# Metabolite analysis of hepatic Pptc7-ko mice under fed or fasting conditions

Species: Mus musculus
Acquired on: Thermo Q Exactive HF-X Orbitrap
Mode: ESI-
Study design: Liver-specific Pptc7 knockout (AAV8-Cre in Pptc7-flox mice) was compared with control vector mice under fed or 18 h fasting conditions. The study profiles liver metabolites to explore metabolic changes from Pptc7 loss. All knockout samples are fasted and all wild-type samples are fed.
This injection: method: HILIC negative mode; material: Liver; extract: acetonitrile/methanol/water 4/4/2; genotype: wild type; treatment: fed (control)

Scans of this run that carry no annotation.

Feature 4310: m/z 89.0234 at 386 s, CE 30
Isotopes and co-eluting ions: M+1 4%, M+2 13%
data = [(89.0235,100),(87.0079,2),(77.0338,1),(71.0128,2),(62.0027,1)]

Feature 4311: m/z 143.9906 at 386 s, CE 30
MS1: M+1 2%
data = [(122.0000,8),(100.0759,8),(86.0158,7),(74.0238,42),(73.0153,7),(61.9874,100)]

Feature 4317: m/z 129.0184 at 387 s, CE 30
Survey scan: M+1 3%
data = [(129.0184,57),(67.0177,44),(57.0335,100),(55.0178,54)]

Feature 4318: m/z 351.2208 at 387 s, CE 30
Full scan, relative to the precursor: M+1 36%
data = [(351.2160,6),(332.8456,3),(308.8526,2),(290.8410,2),(269.2487,2),(269.2129,2),(255.2330,100),(176.9286,4),(96.9592,3),(61.9873,2)]

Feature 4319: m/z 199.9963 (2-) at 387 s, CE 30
data = [(321.0394,5),(320.0361,37),(240.0791,8),(199.9963,100),(160.5192,7),(160.0176,61),(121.0285,5),(79.9564,73)]

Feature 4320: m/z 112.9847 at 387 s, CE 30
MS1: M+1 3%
data = [(112.9847,6),(69.0333,2),(68.9947,100),(68.9574,2)]

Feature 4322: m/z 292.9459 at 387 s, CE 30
data = [(274.8813,100),(232.9247,15)]

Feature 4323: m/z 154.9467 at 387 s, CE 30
data = [(154.9467,25),(59.0128,100)]

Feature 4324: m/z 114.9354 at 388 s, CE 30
data = [(114.9355,100),(97.9306,1),(71.0493,1)]

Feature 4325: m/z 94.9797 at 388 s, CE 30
data = [(94.9798,62),(79.9564,6),(76.9691,100)]

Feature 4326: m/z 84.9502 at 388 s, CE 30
data = [(84.9502,100),(68.9553,3),(55.0179,1)]

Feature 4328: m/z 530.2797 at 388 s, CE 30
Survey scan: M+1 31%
data = [(530.2800,100),(357.6608,1),(226.9677,1),(122.9748,1)]

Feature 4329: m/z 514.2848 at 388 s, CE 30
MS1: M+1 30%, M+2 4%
data = [(514.2849,100)]

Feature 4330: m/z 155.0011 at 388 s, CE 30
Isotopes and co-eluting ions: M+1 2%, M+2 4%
data = [(136.9360,2),(59.0128,100)]

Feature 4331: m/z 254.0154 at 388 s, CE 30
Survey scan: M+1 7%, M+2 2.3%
data = [(61.9874,100)]

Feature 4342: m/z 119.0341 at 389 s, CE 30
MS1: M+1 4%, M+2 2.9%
data = [(116.0045,9),(91.1019,9),(85.8815,9),(79.9563,100),(55.0038,9)]

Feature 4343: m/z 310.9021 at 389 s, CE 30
data = [(292.8916,57),(274.8811,100),(232.9245,2)]

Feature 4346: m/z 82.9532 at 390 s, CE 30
data = [(82.9532,100),(66.9582,4),(55.0179,1)]

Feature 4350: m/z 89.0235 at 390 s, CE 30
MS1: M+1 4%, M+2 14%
data = [(89.0235,100),(87.0079,2),(71.0129,3),(62.0027,1),(54.0057,1)]

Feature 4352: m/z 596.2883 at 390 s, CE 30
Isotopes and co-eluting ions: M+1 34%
data = [(536.2667,3),(514.2846,100)]

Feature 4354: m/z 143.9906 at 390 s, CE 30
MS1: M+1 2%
data = [(104.9423,9),(84.0596,9),(74.0237,49),(70.0823,10),(61.9873,100)]

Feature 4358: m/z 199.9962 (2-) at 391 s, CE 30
data = [(321.0396,5),(320.0363,40),(240.0793,9),(199.9964,100),(160.5193,7),(160.0177,60),(121.0286,5),(79.9564,71)]

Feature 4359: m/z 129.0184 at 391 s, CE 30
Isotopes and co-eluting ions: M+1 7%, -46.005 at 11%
data = [(129.0186,86),(77.9183,52),(67.0180,100),(57.0335,76)]

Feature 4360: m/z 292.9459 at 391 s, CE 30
data = [(274.8813,100),(232.9248,14)]

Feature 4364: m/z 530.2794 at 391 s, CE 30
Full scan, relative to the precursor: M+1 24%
data = [(530.2801,100),(515.4716,1),(435.7641,1),(300.0352,1),(226.9683,1),(127.1091,1),(122.9747,1)]

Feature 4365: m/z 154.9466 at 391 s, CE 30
data = [(154.9467,26),(59.0128,100)]

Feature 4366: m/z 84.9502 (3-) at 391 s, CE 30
data = [(84.9502,100),(68.9553,3)]

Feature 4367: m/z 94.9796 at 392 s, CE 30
data = [(94.9798,62),(79.9564,6),(76.9691,100)]

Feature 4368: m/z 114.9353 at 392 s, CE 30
data = [(114.9355,100),(97.9303,1),(71.0492,1)]

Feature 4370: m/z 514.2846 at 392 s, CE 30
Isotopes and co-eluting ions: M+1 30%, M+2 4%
data = [(514.2847,100),(300.0575,1)]

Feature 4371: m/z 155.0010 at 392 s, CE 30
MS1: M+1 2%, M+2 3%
data = [(59.0128,100)]

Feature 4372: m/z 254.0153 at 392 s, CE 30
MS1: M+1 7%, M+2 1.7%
data = [(61.9873,100)]

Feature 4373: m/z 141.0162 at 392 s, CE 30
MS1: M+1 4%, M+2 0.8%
data = [(141.0199,33),(102.5204,5),(95.6835,7),(74.3297,5),(74.1539,5),(66.6900,5),(59.0128,100)]

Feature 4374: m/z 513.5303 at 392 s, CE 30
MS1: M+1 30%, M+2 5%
data = [(513.5311,100),(508.3697,16),(300.0355,17),(227.0674,15),(59.9244,8),(51.9316,7),(50.9347,7)]

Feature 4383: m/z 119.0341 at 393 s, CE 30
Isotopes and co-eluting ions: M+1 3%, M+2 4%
data = [(89.0185,83),(79.9563,100)]

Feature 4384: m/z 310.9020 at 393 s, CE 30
data = [(292.8918,56),(274.8813,100),(232.9247,3)]

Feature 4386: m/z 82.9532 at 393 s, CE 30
data = [(82.9532,100),(66.9582,4),(55.0179,1)]

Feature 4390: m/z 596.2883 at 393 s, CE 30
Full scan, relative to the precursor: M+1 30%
data = [(536.2686,3),(514.2849,100)]

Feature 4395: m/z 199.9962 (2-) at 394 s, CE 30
data = [(321.0393,4),(320.0361,38),(240.0790,8),(199.9963,100),(160.5193,7),(160.0176,61),(121.0285,5),(79.9564,77)]

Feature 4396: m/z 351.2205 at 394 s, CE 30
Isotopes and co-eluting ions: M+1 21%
data = [(351.2167,10),(332.8453,4),(269.2487,2),(269.2122,3),(255.2331,100),(194.9397,3),(176.9288,4),(96.9591,4)]

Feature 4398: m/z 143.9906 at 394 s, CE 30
data = [(94.0497,6),(74.0237,36),(61.9873,100)]

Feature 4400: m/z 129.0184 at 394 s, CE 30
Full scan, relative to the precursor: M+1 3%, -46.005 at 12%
data = [(129.0181,66),(67.0178,100),(57.0335,89),(56.0287,52)]

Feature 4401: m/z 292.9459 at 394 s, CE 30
data = [(274.8813,100),(232.9247,16)]

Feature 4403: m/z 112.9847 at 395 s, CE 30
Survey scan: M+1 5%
data = [(112.9847,5),(69.0336,3),(68.9948,100),(68.9576,3)]

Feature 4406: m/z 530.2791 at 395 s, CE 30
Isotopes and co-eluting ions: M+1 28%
data = [(530.2802,100),(226.9648,1),(122.9748,1)]

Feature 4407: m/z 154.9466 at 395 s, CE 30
data = [(154.9467,27),(136.9359,2),(59.0128,100)]

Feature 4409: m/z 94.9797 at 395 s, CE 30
data = [(94.9798,59),(79.9564,5),(76.9691,100)]

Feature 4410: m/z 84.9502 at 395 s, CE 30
data = [(84.9502,100),(68.9552,3)]

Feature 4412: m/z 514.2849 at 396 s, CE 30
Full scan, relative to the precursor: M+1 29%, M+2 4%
data = [(514.2848,100),(300.0566,1)]

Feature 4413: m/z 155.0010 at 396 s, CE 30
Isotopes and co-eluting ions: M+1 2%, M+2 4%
data = [(136.9360,2),(59.0128,100)]

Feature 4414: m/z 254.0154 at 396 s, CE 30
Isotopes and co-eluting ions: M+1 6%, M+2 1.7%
data = [(61.9873,100)]

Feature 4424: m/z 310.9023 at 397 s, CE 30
data = [(292.8917,58),(274.8811,100),(232.9245,2)]

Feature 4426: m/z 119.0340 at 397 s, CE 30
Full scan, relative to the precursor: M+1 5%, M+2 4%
data = [(92.9555,30),(83.9066,32),(79.9563,100)]

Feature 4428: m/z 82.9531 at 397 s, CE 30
data = [(82.9532,100),(66.9582,4),(55.0179,1)]

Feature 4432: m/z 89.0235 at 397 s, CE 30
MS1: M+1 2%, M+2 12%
data = [(89.0235,100),(87.0076,1),(71.0127,2),(62.0026,1),(55.9605,1)]

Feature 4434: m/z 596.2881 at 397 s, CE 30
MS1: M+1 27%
data = [(536.2654,3),(514.2847,100)]

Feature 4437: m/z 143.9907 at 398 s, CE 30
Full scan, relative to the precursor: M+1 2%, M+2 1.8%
data = [(139.9775,9),(125.9903,14),(74.0237,54),(61.9873,100)]

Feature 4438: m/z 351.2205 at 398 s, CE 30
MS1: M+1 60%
data = [(351.2183,14),(332.8473,3),(308.8519,3),(274.8805,3),(271.0969,3),(269.2480,3),(269.2127,3),(255.2332,100),(194.9396,3),(176.9288,6)]

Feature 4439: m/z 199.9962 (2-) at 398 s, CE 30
data = [(321.0394,4),(320.0363,40),(240.0791,9),(199.9964,100),(160.5192,6),(160.0177,63),(121.0285,5),(79.9564,73)]

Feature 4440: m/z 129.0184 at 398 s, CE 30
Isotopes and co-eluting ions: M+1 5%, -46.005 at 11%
data = [(129.0184,100),(106.8778,43),(105.0134,47),(67.0180,75),(57.0336,82),(52.0066,41)]

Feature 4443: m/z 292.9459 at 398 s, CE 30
data = [(274.8812,100),(232.9247,14)]

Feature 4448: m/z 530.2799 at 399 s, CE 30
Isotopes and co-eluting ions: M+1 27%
data = [(530.2802,100),(300.1203,1),(226.9689,1),(183.1327,1),(167.8327,1),(122.9748,2)]

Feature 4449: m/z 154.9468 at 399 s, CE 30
data = [(154.9467,35),(136.9360,2),(59.0128,100)]

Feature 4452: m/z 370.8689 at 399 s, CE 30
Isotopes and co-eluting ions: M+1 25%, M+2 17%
data = [(370.8689,100),(352.8581,17),(334.8443,1),(292.8916,2),(274.8811,2)]

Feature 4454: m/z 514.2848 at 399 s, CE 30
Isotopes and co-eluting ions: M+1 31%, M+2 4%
data = [(514.2850,100),(227.0554,1)]

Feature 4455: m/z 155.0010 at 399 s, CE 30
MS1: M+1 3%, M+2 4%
data = [(136.9361,3),(59.0128,100)]

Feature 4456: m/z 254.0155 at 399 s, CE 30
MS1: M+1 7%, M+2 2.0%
data = [(61.9873,100)]

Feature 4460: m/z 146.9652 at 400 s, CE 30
data = [(113.9875,3),(61.9873,100),(57.9747,6)]

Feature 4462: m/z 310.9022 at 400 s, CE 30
data = [(292.8917,59),(274.8812,100),(232.9247,2)]

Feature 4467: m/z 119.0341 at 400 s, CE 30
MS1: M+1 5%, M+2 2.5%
data = [(79.9563,100),(63.9408,33),(59.0127,42)]

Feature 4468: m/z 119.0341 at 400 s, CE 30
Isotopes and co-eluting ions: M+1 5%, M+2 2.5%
data = [(103.8818,11),(95.6823,10),(90.4676,9),(79.9564,100),(79.3354,10),(65.8239,10),(61.9874,11)]

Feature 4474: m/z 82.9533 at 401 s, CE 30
data = [(82.9532,100),(66.9582,3),(55.0178,1)]

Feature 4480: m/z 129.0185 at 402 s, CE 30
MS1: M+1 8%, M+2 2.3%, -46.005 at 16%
data = [(129.0183,100),(110.8447,32),(100.0469,28),(67.0179,56),(57.0335,90)]

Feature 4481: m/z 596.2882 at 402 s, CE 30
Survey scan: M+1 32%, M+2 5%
data = [(536.2680,3),(514.2849,100)]

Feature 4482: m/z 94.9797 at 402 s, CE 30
data = [(94.9797,54),(79.9564,5),(76.9690,100)]

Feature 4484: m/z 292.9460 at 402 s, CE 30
data = [(274.8812,100),(232.9247,14)]

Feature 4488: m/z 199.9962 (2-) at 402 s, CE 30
data = [(321.0392,5),(320.0361,40),(240.0791,9),(199.9963,100),(160.5192,6),(160.0176,62),(121.0286,5),(79.9564,74)]

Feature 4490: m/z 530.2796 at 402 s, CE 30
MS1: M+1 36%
data = [(530.2799,100),(415.5062,1),(346.3557,1),(226.9697,1),(226.9578,1),(200.9964,1),(158.1705,1),(122.9749,3),(121.0990,1),(61.9871,1)]

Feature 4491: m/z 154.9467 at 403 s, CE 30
data = [(154.9467,44),(136.9360,4),(59.0128,100)]

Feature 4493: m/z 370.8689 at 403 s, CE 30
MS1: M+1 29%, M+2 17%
data = [(370.8691,100),(352.8584,20),(292.8921,2),(274.8810,2)]

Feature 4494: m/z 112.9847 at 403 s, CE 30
data = [(112.9877,4),(112.9843,5),(69.0335,3),(68.9948,100)]

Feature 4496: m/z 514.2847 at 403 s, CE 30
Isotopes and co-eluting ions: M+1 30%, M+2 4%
data = [(514.2848,100),(227.0610,1)]

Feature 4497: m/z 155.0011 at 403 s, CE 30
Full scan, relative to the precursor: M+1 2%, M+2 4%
data = [(136.9360,3),(59.0128,100),(58.9835,2)]

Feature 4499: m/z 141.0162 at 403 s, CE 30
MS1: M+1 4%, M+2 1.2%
data = [(141.0202,23),(85.8770,6),(59.9571,5),(59.0128,100)]

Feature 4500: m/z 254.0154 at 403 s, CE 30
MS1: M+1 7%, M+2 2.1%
data = [(61.9873,100)]

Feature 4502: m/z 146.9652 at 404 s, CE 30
data = [(146.9653,3),(94.8653,3),(61.9873,100),(57.9746,4)]

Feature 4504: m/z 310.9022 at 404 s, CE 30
data = [(292.8918,58),(274.8812,100),(232.9246,2)]

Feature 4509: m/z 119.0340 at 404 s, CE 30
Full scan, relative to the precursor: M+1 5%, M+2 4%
data = [(79.9565,100)]

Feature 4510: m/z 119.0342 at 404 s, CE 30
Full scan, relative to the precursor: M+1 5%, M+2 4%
data = [(93.1956,10),(90.6247,9),(86.2987,9),(79.9564,100),(71.0449,8),(51.3249,9)]

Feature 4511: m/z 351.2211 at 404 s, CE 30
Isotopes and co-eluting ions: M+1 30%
data = [(351.2183,21),(332.8450,8),(308.8532,5),(292.8913,3),(290.8419,4),(274.8814,3),(269.2129,3),(255.2331,100),(194.9392,6),(176.9287,7)]

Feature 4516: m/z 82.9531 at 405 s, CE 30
data = [(82.9532,100),(66.9582,4),(55.0179,1)]

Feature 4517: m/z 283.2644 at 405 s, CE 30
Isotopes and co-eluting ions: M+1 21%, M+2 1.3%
data = [(283.2645,100),(151.0254,1)]

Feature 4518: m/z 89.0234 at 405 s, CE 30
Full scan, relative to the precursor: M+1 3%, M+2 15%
data = [(89.0235,100),(87.0078,1),(85.8789,1),(71.0127,1),(62.0026,1)]

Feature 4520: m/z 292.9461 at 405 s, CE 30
data = [(274.8812,100),(232.9246,15)]

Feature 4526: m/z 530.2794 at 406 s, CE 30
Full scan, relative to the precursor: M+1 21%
data = [(530.2800,100),(413.8253,2),(283.9696,1),(122.9750,6),(108.0405,1)]

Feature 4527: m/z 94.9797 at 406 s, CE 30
data = [(94.9798,56),(79.9564,5),(76.9691,100)]

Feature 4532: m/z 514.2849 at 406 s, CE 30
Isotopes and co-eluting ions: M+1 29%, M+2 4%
data = [(514.2850,100),(227.0566,1)]

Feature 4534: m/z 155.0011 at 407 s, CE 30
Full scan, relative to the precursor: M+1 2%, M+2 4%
data = [(136.9360,4),(59.0128,100)]

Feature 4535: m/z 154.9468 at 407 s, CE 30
data = [(154.9467,46),(136.9360,4),(59.0128,100)]

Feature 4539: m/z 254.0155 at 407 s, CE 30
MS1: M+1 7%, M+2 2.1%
data = [(61.9873,100)]

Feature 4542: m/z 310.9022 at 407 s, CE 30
data = [(292.8917,60),(274.8811,100),(232.9245,2)]

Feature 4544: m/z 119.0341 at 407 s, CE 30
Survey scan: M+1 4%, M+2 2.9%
data = [(115.8951,10),(79.9564,100),(74.9457,11),(61.9873,19)]

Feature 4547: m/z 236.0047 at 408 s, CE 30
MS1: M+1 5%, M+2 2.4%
data = [(217.9094,4),(142.9978,6),(61.9874,100),(59.0128,10)]

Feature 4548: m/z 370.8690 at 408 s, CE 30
data = [(370.8689,100),(352.8583,23),(292.8918,2),(274.8808,1)]

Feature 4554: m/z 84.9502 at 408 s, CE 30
data = [(84.9502,100),(68.9553,3)]

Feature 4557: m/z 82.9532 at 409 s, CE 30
data = [(82.9532,100),(66.9582,4),(55.0180,1)]

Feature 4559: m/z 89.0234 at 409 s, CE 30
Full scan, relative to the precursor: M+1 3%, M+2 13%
data = [(89.0236,100),(87.0080,1),(71.0129,2)]

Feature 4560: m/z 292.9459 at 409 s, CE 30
data = [(274.8813,100),(232.9248,14)]

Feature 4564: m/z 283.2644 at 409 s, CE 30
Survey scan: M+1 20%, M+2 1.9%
data = [(283.2643,100),(151.0254,2)]

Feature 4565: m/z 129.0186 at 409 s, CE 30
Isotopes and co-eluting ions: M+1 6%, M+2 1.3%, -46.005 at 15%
data = [(129.0185,76),(67.0179,64),(58.9413,20),(57.0335,100)]

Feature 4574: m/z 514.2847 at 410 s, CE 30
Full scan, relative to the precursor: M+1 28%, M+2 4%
data = [(514.2851,100),(227.0548,1)]

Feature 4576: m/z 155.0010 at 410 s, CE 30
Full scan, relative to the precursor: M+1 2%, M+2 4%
data = [(136.9360,5),(59.0128,100)]

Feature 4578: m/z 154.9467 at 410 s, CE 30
data = [(154.9467,50),(136.9360,3),(59.0128,100)]

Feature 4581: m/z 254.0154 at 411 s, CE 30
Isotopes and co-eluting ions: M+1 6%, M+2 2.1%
data = [(61.9873,100)]

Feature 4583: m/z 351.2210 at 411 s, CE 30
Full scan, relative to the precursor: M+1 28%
data = [(351.2186,26),(332.8454,9),(308.8521,6),(274.8812,4),(269.2493,5),(269.2125,4),(255.2331,100),(194.9395,4),(176.9287,6),(96.9592,4)]

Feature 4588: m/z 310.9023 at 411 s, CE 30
data = [(292.8918,57),(274.8812,100),(232.9247,3)]

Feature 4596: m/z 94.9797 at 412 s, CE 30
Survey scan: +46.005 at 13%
data = [(94.9798,54),(79.9564,5),(76.9690,100)]

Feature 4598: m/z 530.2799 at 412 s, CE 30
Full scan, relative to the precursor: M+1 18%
data = [(530.2803,100),(489.0866,1),(449.8102,1),(413.8260,2),(271.6991,1),(239.1081,1),(228.1925,1),(135.0527,1),(122.9749,17),(51.9525,1)]
